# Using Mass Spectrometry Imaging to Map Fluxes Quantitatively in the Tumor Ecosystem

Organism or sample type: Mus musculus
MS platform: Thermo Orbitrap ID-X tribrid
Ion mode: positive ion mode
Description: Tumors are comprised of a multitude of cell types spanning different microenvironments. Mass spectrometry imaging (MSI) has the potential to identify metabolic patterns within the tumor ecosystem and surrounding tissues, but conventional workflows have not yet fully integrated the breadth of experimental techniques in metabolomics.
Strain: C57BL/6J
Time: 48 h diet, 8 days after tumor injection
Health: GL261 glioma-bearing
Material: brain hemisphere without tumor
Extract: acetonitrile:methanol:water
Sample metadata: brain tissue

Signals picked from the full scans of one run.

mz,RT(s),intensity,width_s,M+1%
244.191,92,4.7e3,9,-
103.075,94,9.5e3,13,-
116.036,94,6.7e3,50,-
81.044,96,3.6e4,11,-
203.085,96,1.4e4,17,-
429.377,96,8.2e3,19,-
758.606,96,7.2e3,28,-
111.055,96,5.1e3,8,-
734.614,96,5.0e3,15,-
784.665,96,4.8e3,23,-
77.013,96,3.5e3,19,-
800.661,98,3.4e4,21,54
828.692,98,2.8e4,26,69
108.081,98,1.9e4,11,-
826.677,98,1.8e4,28,61
132.056,98,1.4e4,13,-
780.590,98,1.4e4,43,-
550.387,98,1.1e4,19,-
123.080,98,8.7e3,50,-
530.324,98,8.0e3,13,-
744.597,98,7.5e3,22,-
782.650,98,7.3e3,13,-
107.060,98,7.0e3,28,-
332.331,98,6.9e3,33,-
75.010,98,6.5e3,23,-
136.112,100,2.0e4,9,-
133.063,100,1.4e4,19,-
121.966,100,1.1e4,46,-
74.096,100,1.0e4,28,-
188.070,100,9.8e3,35,-
151.061,100,9.5e3,11,-
787.667,100,5.3e3,9,-
728.603,100,5.3e3,17,-
424.363,100,4.7e3,15,-
103.131,100,4.6e3,9,-
80.024,100,4.5e3,25,-
448.342,102,2.0e4,24,-
104.071,102,1.8e4,19,-
400.244,102,6.7e3,39,-
125.107,102,5.6e3,17,-
274.274,102,4.3e3,15,-
130.159,103,3.4e4,28,-
83.060,103,1.1e4,15,-
199.180,103,9.7e3,24,-
583.324,103,7.6e3,19,-
120.081,103,7.2e3,17,-
601.335,103,7.0e3,17,-
198.149,103,6.7e3,17,-
113.060,103,5.5e3,50,-
174.128,103,4.2e3,13,-
178.123,103,3.8e3,13,-
544.340,105,6.7e4,15,32
138.091,105,5.8e4,17,-
665.583,105,5.1e4,17,49
146.980,105,4.0e4,15,-
91.054,105,2.9e4,9,-
212.092,105,2.3e4,19,-
106.053,105,1.6e4,23,-
152.071,105,1.2e4,15,-
522.338,105,1.2e4,6,-
88.112,105,1.2e4,11,-
691.599,105,1.1e4,20,56
118.065,105,1.1e4,15,-
107.060,105,8.9e3,13,-
80.045,105,8.1e3,28,-
290.269,105,7.4e3,19,-
123.964,105,7.1e3,22,-
222.149,105,5.4e3,31,-
600.333,105,5.2e3,11,-
298.274,107,6.7e4,11,21
398.327,107,6.5e4,13,-
502.293,107,6.0e4,13,30
464.314,107,5.6e4,15,23
227.175,107,3.9e4,11,-
100.076,107,3.8e4,15,-
438.298,107,3.6e4,9,27
520.340,107,2.6e4,13,-
453.344,107,2.3e4,9,-
574.317,107,2.0e4,13,-
116.143,107,1.8e4,26,-
651.567,107,1.7e4,19,50
123.099,107,1.5e4,30,-
394.295,107,1.3e4,7,-
90.091,107,1.3e4,7,-
150.091,107,1.2e4,15,-
510.356,107,1.1e4,9,-
536.165,107,9.7e3,32,-
760.640,107,6.3e3,11,-
180.102,107,5.2e3,15,-
328.321,107,5.1e3,19,-
152.107,107,4.5e3,37,-
280.263,109,6.3e4,9,-
494.324,109,5.5e4,9,20
239.139,109,4.6e4,36,12
430.348,109,2.8e4,7,75
468.308,109,2.6e4,7,-
442.353,109,2.0e4,9,-
482.360,109,1.6e4,6,-
132.056,109,1.6e4,15,-
393.329,109,1.3e4,9,-
